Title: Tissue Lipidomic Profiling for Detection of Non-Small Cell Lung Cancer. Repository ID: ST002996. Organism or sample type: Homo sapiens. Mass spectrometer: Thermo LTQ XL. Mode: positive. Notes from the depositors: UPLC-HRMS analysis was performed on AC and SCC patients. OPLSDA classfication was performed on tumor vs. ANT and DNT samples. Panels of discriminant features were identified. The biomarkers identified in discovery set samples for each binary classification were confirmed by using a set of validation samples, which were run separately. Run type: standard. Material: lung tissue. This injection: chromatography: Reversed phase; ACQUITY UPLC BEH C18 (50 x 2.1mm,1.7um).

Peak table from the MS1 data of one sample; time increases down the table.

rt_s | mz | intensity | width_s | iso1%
494 | 145.986 | 9.7e4 | 23 | -
494 | 256.227 | 9.4e4 | 36 | -
494 | 797.633 | 9.0e4 | 11 | -
496 | 137.096 | 1.0e5 | 23 | -
496 | 154.097 | 9.6e4 | 15 | -
496 | 128.071 | 9.2e4 | 21 | -
498 | 593.125 | 1.2e5 | 99 | -
498 | 142.050 | 1.2e5 | 55 | -
498 | 121.127 | 8.3e4 | 19 | -
498 | 252.188 | 7.7e4 | 11 | -
500 | 172.170 | 1.4e5 | 40 | -
503 | 482.405 | 1.4e5 | 57 | -
503 | 905.937 | 1.3e5 | 11 | -
503 | 806.583 | 1.1e5 | 30 | -
503 | 285.334 | 1.1e5 | 25 | -
503 | 320.288 | 1.0e5 | 17 | -
503 | 213.160 | 1.0e5 | 55 | -
505 | 279.232 | 1.5e5 | 131 | -
505 | 246.243 | 1.5e5 | 61 | -
505 | 382.331 | 1.3e5 | 112 | -
505 | 195.138 | 1.2e5 | 104 | -
507 | 627.522 | 3.2e5 | 11 | -
507 | 634.625 | 3.1e5 | 11 | -
507 | 710.643 | 2.4e5 | 15 | -
507 | 552.535 | 2.0e5 | 8 | -
507 | 767.649 | 1.4e5 | 108 | -
509 | 735.660 | 4.4e5 | 123 | -
509 | 574.517 | 3.2e5 | 11 | -
509 | 113.071 | 1.4e5 | 268 | -
509 | 246.101 | 1.3e5 | 47 | -
509 | 435.327 | 1.3e5 | 146 | -
509 | 123.092 | 1.3e5 | 74 | -
509 | 361.366 | 1.0e5 | 62 | -
509 | 133.097 | 1.0e5 | 42 | -
509 | 540.447 | 9.9e4 | 17 | -
509 | 776.579 | 9.8e4 | 23 | -
509 | 181.122 | 9.2e4 | 11 | -
509 | 453.167 | 8.6e4 | 21 | -
509 | 270.279 | 7.6e4 | 21 | -
511 | 698.218 | 2.4e5 | 8 | -
511 | 712.234 | 2.4e5 | 8 | -
511 | 359.028 | 2.4e5 | 8 | -
511 | 171.048 | 2.2e5 | 8 | -
511 | 658.411 | 2.1e5 | 89 | -
511 | 382.044 | 1.7e5 | 8 | -
511 | 380.337 | 1.7e5 | 21 | -
511 | 441.298 | 1.4e5 | 70 | -
511 | 144.175 | 1.4e5 | 66 | -
511 | 357.008 | 1.3e5 | 149 | -
511 | 741.634 | 1.3e5 | 32 | -
511 | 110.072 | 1.3e5 | 91 | -
511 | 123.080 | 1.2e5 | 21 | -
511 | 242.284 | 1.2e5 | 123 | -
511 | 184.986 | 1.1e5 | 30 | -
511 | 473.265 | 1.0e5 | 15 | -
511 | 321.131 | 1.0e5 | 19 | -
511 | 449.118 | 9.9e4 | 21 | -
511 | 222.020 | 8.6e4 | 40 | -
513 | 175.119 | 1.7e5 | 343 | -
513 | 548.162 | 1.4e5 | 87 | -
513 | 660.410 | 1.4e5 | 30 | -
513 | 146.081 | 1.1e5 | 30 | -
513 | 109.076 | 9.2e4 | 47 | -
513 | 758.590 | 8.8e4 | 25 | -
513 | 230.175 | 7.8e4 | 15 | -
515 | 173.081 | 1.6e5 | 93 | -
515 | 788.628 | 1.6e5 | 106 | -
515 | 360.133 | 1.4e5 | 66 | -
515 | 425.305 | 1.3e5 | 99 | -
515 | 797.632 | 9.9e4 | 19 | -
517 | 365.082 | 1.2e5 | 93 | -
517 | 304.024 | 1.0e5 | 30 | -
517 | 254.248 | 1.0e5 | 53 | -
517 | 445.401 | 9.8e4 | 19 | -
517 | 294.243 | 8.3e4 | 25 | -
520 | 740.630 | 4.3e5 | 142 | -
520 | 805.579 | 1.9e5 | 125 | -
520 | 150.091 | 1.1e5 | 53 | -
520 | 227.183 | 1.0e5 | 72 | -
522 | 215.125 | 2.9e5 | 365 | -
522 | 614.887 | 1.5e5 | 77 | -
522 | 141.066 | 1.1e5 | 68 | -
522 | 190.050 | 9.5e4 | 23 | -
522 | 379.301 | 8.2e4 | 13 | -
524 | 116.071 | 1.3e5 | 55 | -
524 | 396.259 | 1.2e5 | 43 | -
524 | 530.348 | 1.0e5 | 8 | -
526 | 130.086 | 1.3e5 | 55 | -
526 | 152.082 | 1.2e5 | 47 | -
526 | 204.054 | 9.3e4 | 13 | -
526 | 163.133 | 8.7e4 | 30 | -
528 | 556.442 | 1.3e5 | 125 | -
528 | 110.060 | 1.2e5 | 115 | -
528 | 157.122 | 1.0e5 | 19 | -
528 | 227.212 | 9.0e4 | 21 | -
528 | 121.127 | 8.6e4 | 9 | -
528 | 183.092 | 8.0e4 | 26 | -
530 | 154.005 | 1.3e5 | 147 | -
530 | 389.123 | 1.2e5 | 168 | -
530 | 180.102 | 9.9e4 | 128 | -
530 | 154.098 | 9.5e4 | 34 | -
530 | 144.066 | 9.0e4 | 15 | -
530 | 250.080 | 7.4e4 | 15 | -
532 | 266.152 | 8.4e4 | 15 | -
534 | 272.258 | 9.7e4 | 49 | -
534 | 145.985 | 9.6e4 | 21 | -
536 | 695.499 | 1.1e5 | 36 | -
536 | 155.070 | 1.0e5 | 57 | -
536 | 153.091 | 1.0e5 | 32 | -
536 | 128.071 | 9.3e4 | 40 | -
536 | 237.153 | 8.4e4 | 17 | -
536 | 765.180 | 8.2e4 | 25 | -
539 | 283.282 | 1.2e5 | 87 | -
539 | 658.913 | 1.1e5 | 15 | -
539 | 570.457 | 9.5e4 | 26 | -
541 | 259.039 | 1.1e5 | 131 | -
541 | 338.325 | 1.0e5 | 15 | -
541 | 202.108 | 8.4e4 | 17 | -
541 | 368.113 | 7.8e4 | 30 | -
543 | 527.159 | 1.5e5 | 144 | -
543 | 411.106 | 1.4e5 | 38 | -
543 | 433.090 | 1.1e5 | 189 | -
543 | 449.058 | 1.0e5 | 66 | -
543 | 169.097 | 9.0e4 | 55 | -
545 | 723.532 | 1.2e5 | 15 | -
545 | 296.024 | 1.2e5 | 129 | -
545 | 666.536 | 1.2e5 | 11 | -
545 | 236.168 | 1.2e5 | 60 | -
545 | 123.092 | 1.0e5 | 28 | -
545 | 297.262 | 1.0e5 | 38 | -
545 | 731.627 | 1.0e5 | 32 | -
545 | 726.461 | 9.7e4 | 13 | -
545 | 371.316 | 9.4e4 | 45 | -
545 | 266.013 | 8.6e4 | 28 | -
545 | 143.118 | 7.7e4 | 21 | -
547 | 636.900 | 1.4e5 | 55 | -
547 | 195.159 | 1.1e5 | 109 | -
547 | 142.050 | 1.0e5 | 32 | -
547 | 749.546 | 8.9e4 | 15 | -
547 | 723.507 | 8.7e4 | 21 | -
549 | 259.135 | 1.2e5 | 133 | -
549 | 161.082 | 1.1e5 | 125 | -
549 | 168.102 | 1.1e5 | 21 | -
549 | 379.301 | 1.1e5 | 23 | -
549 | 363.330 | 8.5e4 | 17 | -
551 | 150.113 | 2.0e5 | 173 | -
551 | 380.337 | 1.2e5 | 116 | -
551 | 332.220 | 1.0e5 | 21 | -
551 | 163.112 | 1.0e5 | 67 | -
551 | 720.633 | 9.1e4 | 34 | -
553 | 537.167 | 9.5e4 | 19 | -
553 | 313.199 | 9.1e4 | 57 | -
556 | 138.066 | 9.9e4 | 40 | -
558 | 127.039 | 1.4e5 | 26 | -
558 | 184.986 | 1.2e5 | 17 | -
558 | 144.066 | 9.6e4 | 36 | -
558 | 119.086 | 9.3e4 | 15 | -
558 | 250.080 | 7.6e4 | 25 | -
560 | 111.092 | 1.1e5 | 53 | -
560 | 220.106 | 1.1e5 | 30 | -
560 | 279.272 | 9.7e4 | 26 | -
560 | 186.149 | 9.4e4 | 23 | -
560 | 850.270 | 8.7e4 | 23 | -
562 | 774.622 | 2.1e5 | 122 | -
562 | 338.320 | 1.4e5 | 147 | -
562 | 150.091 | 1.2e5 | 45 | -
562 | 156.138 | 1.0e5 | 59 | -
564 | 251.201 | 1.1e5 | 38 | -
564 | 758.222 | 1.1e5 | 45 | -
564 | 207.073 | 1.0e5 | 21 | -
564 | 571.143 | 1.0e5 | 70 | -
564 | 409.312 | 8.9e4 | 34 | -
566 | 173.081 | 1.1e5 | 36 | -
566 | 350.327 | 1.1e5 | 85 | -
566 | 429.340 | 1.1e5 | 63 | -
566 | 322.319 | 8.5e4 | 49 | -
568 | 801.639 | 1.8e5 | 157 | -
568 | 681.508 | 1.2e5 | 17 | -
568 | 361.366 | 1.2e5 | 48 | -
568 | 467.194 | 1.1e5 | 43 | -
568 | 256.227 | 1.1e5 | 36 | -
568 | 544.507 | 1.0e5 | 8 | -
568 | 537.167 | 9.1e4 | 11 | -
568 | 443.035 | 8.6e4 | 43 | -
571 | 522.525 | 2.0e5 | 11 | -
571 | 141.066 | 1.1e5 | 19 | -
571 | 312.166 | 9.2e4 | 15 | -
571 | 274.105 | 8.0e4 | 13 | -
573 | 736.663 | 1.8e5 | 136 | -
573 | 564.359 | 9.3e4 | 28 | -
575 | 530.348 | 1.1e5 | 68 | -
575 | 425.061 | 9.7e4 | 28 | -
575 | 255.232 | 8.7e4 | 17 | -
575 | 327.201 | 8.4e4 | 43 | -
577 | 127.087 | 1.4e5 | 107 | -
577 | 200.164 | 1.2e5 | 129 | -
577 | 660.577 | 9.6e4 | 8 | -
577 | 394.308 | 9.4e4 | 31 | -
577 | 526.835 | 8.8e4 | 11 | -
579 | 624.236 | 4.3e5 | 17 | 58
579 | 136.062 | 1.8e5 | 349 | -
579 | 734.648 | 9.4e4 | 29 | -
579 | 445.401 | 8.9e4 | 40 | -
581 | 480.353 | 1.5e5 | 147 | -
581 | 157.122 | 1.2e5 | 40 | -
581 | 172.170 | 1.2e5 | 51 | -
581 | 771.617 | 1.1e5 | 70 | -
581 | 270.243 | 1.0e5 | 66 | -
581 | 144.175 | 1.0e5 | 15 | -
581 | 680.424 | 9.5e4 | 15 | -
581 | 496.421 | 8.9e4 | 25 | -
581 | 599.580 | 8.7e4 | 11 | -
581 | 818.612 | 8.2e4 | 30 | -
581 | 143.118 | 8.2e4 | 33 | -
583 | 1074.306 | 3.9e5 | 13 | 82
583 | 1072.307 | 3.1e5 | 13 | 107
583 | 276.196 | 1.5e5 | 195 | -
583 | 636.900 | 1.3e5 | 43 | -
583 | 154.097 | 1.1e5 | 35 | -
583 | 396.259 | 9.3e4 | 47 | -
583 | 788.629 | 8.9e4 | 30 | -
585 | 604.507 | 2.4e5 | 11 | -
585 | 731.627 | 1.2e5 | 51 | -
585 | 365.130 | 1.2e5 | 153 | -
585 | 127.039 | 1.2e5 | 72 | -
585 | 828.618 | 9.6e4 | 15 | -
585 | 571.143 | 9.4e4 | 15 | -
585 | 283.263 | 9.1e4 | 29 | -
585 | 537.536 | 7.3e4 | 30 | -
588 | 800.635 | 3.3e5 | 132 | -
588 | 848.271 | 2.1e5 | 28 | 82
588 | 448.303 | 1.3e5 | 163 | -
588 | 723.532 | 1.1e5 | 32 | -
588 | 382.332 | 1.1e5 | 25 | -
588 | 291.272 | 1.0e5 | 70 | -
588 | 173.080 | 9.7e4 | 13 | -
588 | 292.128 | 9.1e4 | 31 | -
588 | 710.648 | 7.8e4 | 21 | -
590 | 142.050 | 1.1e5 | 49 | -
590 | 682.487 | 1.0e5 | 40 | -
590 | 736.542 | 1.0e5 | 21 | -
590 | 780.633 | 9.1e4 | 59 | -
590 | 266.152 | 7.8e4 | 23 | -
592 | 136.076 | 1.4e5 | 208 | -
592 | 116.071 | 1.3e5 | 51 | -
592 | 411.106 | 1.2e5 | 41 | -
592 | 379.301 | 1.1e5 | 17 | -
592 | 130.086 | 9.3e4 | 21 | -
594 | 750.561 | 1.3e5 | 14 | -
594 | 213.160 | 9.3e4 | 26 | -
594 | 155.107 | 8.3e4 | 25 | -
596 | 352.246 | 1.2e5 | 37 | -
596 | 337.330 | 1.2e5 | 69 | -
596 | 317.196 | 1.2e5 | 89 | -
596 | 322.295 | 1.1e5 | 86 | -
596 | 322.319 | 1.0e5 | 26 | -
596 | 431.412 | 8.4e4 | 17 | -
598 | 173.080 | 1.2e5 | 32 | -
598 | 266.123 | 1.2e5 | 232 | -
598 | 473.265 | 1.1e5 | 43 | -
598 | 152.082 | 1.1e5 | 83 | -
598 | 121.127 | 9.8e4 | 18 | -
598 | 629.378 | 9.1e4 | 15 | -
600 | 214.180 | 1.3e5 | 126 | -
600 | 185.023 | 1.1e5 | 29 | -
600 | 144.066 | 9.9e4 | 12 | -
602 | 460.269 | 2.2e5 | 118 | -
602 | 227.212 | 1.1e5 | 101 | -
602 | 167.107 | 1.1e5 | 23 | -
602 | 425.305 | 1.1e5 | 36 | -
602 | 153.091 | 9.5e4 | 12 | -
604 | 178.123 | 1.4e5 | 206 | -
604 | 304.025 | 1.1e5 | 19 | -
604 | 270.243 | 9.3e4 | 37 | -
604 | 350.230 | 8.5e4 | 67 | -
604 | 256.227 | 8.3e4 | 18 | -
605 | 129.102 | 1.2e5 | 77 | -
606 | 658.412 | 1.3e5 | 60 | -
606 | 155.082 | 1.1e5 | 26 | -
606 | 320.316 | 1.1e5 | 20 | -
606 | 449.058 | 1.1e5 | 28 | -
606 | 394.353 | 9.9e4 | 105 | -
607 | 622.613 | 3.9e5 | 22 | 57
607 | 406.352 | 2.2e5 | 19 | -
607 | 144.175 | 1.1e5 | 14 | -
607 | 213.160 | 1.1e5 | 6 | -
607 | 450.083 | 9.6e4 | 16 | -
607 | 360.133 | 9.6e4 | 15 | -
607 | 241.216 | 9.5e4 | 18 | -
607 | 767.657 | 8.9e4 | 21 | -
609 | 313.199 | 9.4e4 | 15 | -
609 | 163.133 | 9.2e4 | 24 | -
609 | 571.143 | 9.1e4 | 7 | -
610 | 723.532 | 1.2e5 | 19 | -
610 | 283.282 | 1.1e5 | 33 | -
610 | 109.076 | 1.0e5 | 69 | -
610 | 180.102 | 9.2e4 | 11 | -
610 | 202.108 | 8.4e4 | 20 | -
611 | 365.082 | 1.2e5 | 12 | -
611 | 788.630 | 1.0e5 | 8 | -
612 | 138.066 | 1.0e5 | 17 | -
612 | 204.054 | 8.9e4 | 11 | -
613 | 382.331 | 1.5e5 | 25 | -
613 | 449.118 | 1.2e5 | 75 | -
613 | 242.284 | 1.0e5 | 26 | -
615 | 502.496 | 1.2e5 | 9 | -
615 | 496.421 | 1.1e5 | 29 | -
615 | 363.330 | 1.0e5 | 55 | -
615 | 680.424 | 1.0e5 | 27 | -
615 | 157.122 | 1.0e5 | 14 | -
615 | 429.240 | 1.0e5 | 6 | -
615 | 272.258 | 9.5e4 | 30 | -
615 | 424.282 | 9.2e4 | 7 | -
616 | 548.848 | 1.6e5 | 65 | -
616 | 538.567 | 1.4e5 | 8 | -
616 | 720.633 | 1.0e5 | 12 | -
617 | 548.162 | 1.2e5 | 97 | -
617 | 136.112 | 1.0e5 | 25 | -
617 | 500.301 | 1.0e5 | 8 | -
617 | 322.295 | 9.9e4 | 13 | -
617 | 474.305 | 9.9e4 | 11 | -
617 | 212.118 | 9.7e4 | 12 | -
617 | 117.066 | 9.6e4 | 31 | -
617 | 612.183 | 9.2e4 | 15 | -
617 | 230.175 | 8.2e4 | 20 | -
617 | 143.118 | 8.1e4 | 9 | -
617 | 734.648 | 7.3e4 | 12 | -
618 | 695.500 | 1.1e5 | 12 | -
618 | 155.082 | 9.6e4 | 13 | -
618 | 164.082 | 9.2e4 | 28 | -
618 | 142.050 | 8.8e4 | 13 | -
618 | 266.013 | 8.7e4 | 15 | -
618 | 266.152 | 8.4e4 | 13 | -
618 | 206.067 | 7.8e4 | 11 | -
619 | 614.887 | 1.6e5 | 121 | -
619 | 283.263 | 1.2e5 | 44 | -
619 | 411.105 | 1.2e5 | 13 | -
619 | 146.081 | 1.1e5 | 21 | -
619 | 180.102 | 8.7e4 | 12 | -
619 | 537.166 | 8.5e4 | 12 | -
620 | 140.082 | 1.7e5 | 270 | -
620 | 259.039 | 1.2e5 | 44 | -
620 | 197.037 | 1.0e5 | 16 | -
620 | 312.166 | 9.7e4 | 18 | -
620 | 121.127 | 9.1e4 | 20 | -
620 | 350.230 | 8.7e4 | 11 | -
622 | 665.532 | 2.6e5 | 12 | -
622 | 429.388 | 1.5e5 | 286 | -
622 | 209.096 | 1.1e5 | 73 | -
622 | 396.259 | 9.5e4 | 7 | -
622 | 137.096 | 8.9e4 | 8 | -
623 | 135.055 | 1.2e5 | 25 | -
623 | 109.076 | 1.1e5 | 9 | -
623 | 453.168 | 1.0e5 | 26 | -
623 | 156.138 | 7.4e4 | 13 | -
624 | 365.130 | 1.3e5 | 26 | -
624 | 223.169 | 9.3e4 | 7 | -
625 | 636.900 | 1.2e5 | 12 | -
625 | 293.990 | 1.2e5 | 61 | -
625 | 788.630 | 7.3e4 | 5 | -
626 | 424.282 | 1.3e5 | 20 | -
626 | 409.339 | 1.1e5 | 106 | -
626 | 629.378 | 1.0e5 | 34 | -
626 | 368.113 | 9.6e4 | 19 | -
626 | 429.341 | 9.1e4 | 13 | -
626 | 321.260 | 8.5e4 | 12 | -
626 | 414.431 | 8.3e4 | 16 | -
627 | 220.106 | 1.1e5 | 39 | -
627 | 153.066 | 1.0e5 | 12 | -
627 | 314.269 | 1.0e5 | 24 | -
627 | 253.050 | 8.8e4 | 12 | -
629 | 599.580 | 1.1e5 | 65 | -
629 | 110.072 | 1.1e5 | 89 | -
629 | 294.243 | 1.0e5 | 11 | -
629 | 651.567 | 8.8e4 | 6 | -
630 | 587.548 | 3.5e5 | 19 | 37
630 | 145.105 | 1.7e5 | 344 | -
630 | 173.081 | 1.3e5 | 18 | -
630 | 141.066 | 1.1e5 | 58 | -
630 | 731.627 | 9.7e4 | 29 | -
630 | 304.024 | 9.0e4 | 20 | -
630 | 236.168 | 8.9e4 | 19 | -
631 | 435.364 | 1.5e5 | 155 | -
631 | 520.333 | 1.4e5 | 191 | -
631 | 797.633 | 1.0e5 | 21 | -
631 | 313.214 | 9.3e4 | 7 | -
631 | 272.258 | 9.2e4 | 13 | -
631 | 169.097 | 9.1e4 | 18 | -
632 | 185.023 | 1.1e5 | 18 | -
632 | 309.019 | 1.1e5 | 12 | -
632 | 190.050 | 9.2e4 | 13 | -
633 | 111.092 | 1.4e5 | 41 | -
633 | 195.138 | 1.2e5 | 15 | -
633 | 357.008 | 9.7e4 | 27 | -
635 | 213.160 | 1.1e5 | 9 | -
635 | 312.166 | 8.4e4 | 15 | -
635 | 658.913 | 7.7e4 | 12 | -
636 | 168.102 | 1.2e5 | 55 | -
636 | 202.108 | 9.0e4 | 12 | -
636 | 530.348 | 7.6e4 | 12 | -
